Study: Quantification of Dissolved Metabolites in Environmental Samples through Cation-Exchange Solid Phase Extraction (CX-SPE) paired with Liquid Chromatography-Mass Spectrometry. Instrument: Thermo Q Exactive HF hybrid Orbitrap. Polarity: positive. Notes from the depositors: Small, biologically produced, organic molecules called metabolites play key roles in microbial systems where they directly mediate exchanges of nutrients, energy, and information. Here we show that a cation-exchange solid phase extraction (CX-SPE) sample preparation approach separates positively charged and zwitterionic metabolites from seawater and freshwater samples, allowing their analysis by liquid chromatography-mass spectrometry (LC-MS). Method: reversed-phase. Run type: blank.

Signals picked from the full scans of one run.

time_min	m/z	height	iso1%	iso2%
8.47	188.563	3.9e5	-	-
8.47	305.084	8.5e4	-	-
8.48	245.117	3.5e5	17	-
8.48	285.149	1.6e5	-	-
8.48	319.133	1.0e5	-	-
8.49	211.075	5.4e5	14	-
8.50	201.127	1.2e5	-	-
8.50	253.086	9.7e4	-	-
8.51	297.112	1.8e5	22	-
8.52	281.117	2.2e5	19	-
8.52	275.074	1.2e5	-	-
8.52	105.034	2.3e5	-	-
8.52	208.568	1.9e5	-	-
8.52	331.133	1.3e5	-	-
8.53	188.055	2.0e5	22	-
8.53	273.149	1.5e5	22	-
8.53	221.117	1.2e5	-	-
8.54	172.170	2.5e5	14	-
8.56	249.091	8.6e4	-	-
8.56	201.560	8.3e4	-	-
8.57	259.075	1.2e5	-	-
8.58	284.041	3.2e5	14	-
8.59	188.563	3.6e5	-	-
8.59	239.074	1.0e5	-	-
8.60	277.216	9.4e4	-	-
8.60	311.185	4.9e5	19	-
8.61	376.270	2.1e5	21	-
8.61	279.102	1.8e5	24	-
8.61	287.164	1.7e5	19	-
8.61	295.227	1.7e5	-	-
8.61	217.122	1.7e5	-	-
8.61	271.003	1.3e5	-	-
8.61	323.128	1.0e5	-	-
8.62	259.133	3.1e5	19	-
8.63	369.145	1.4e5	-	-
8.63	322.144	1.2e5	-	-
8.65	295.097	1.0e5	-	-
8.65	95.050	4.5e5	-	-
8.66	188.563	4.0e5	-	-
8.67	450.140	3.0e5	21	-
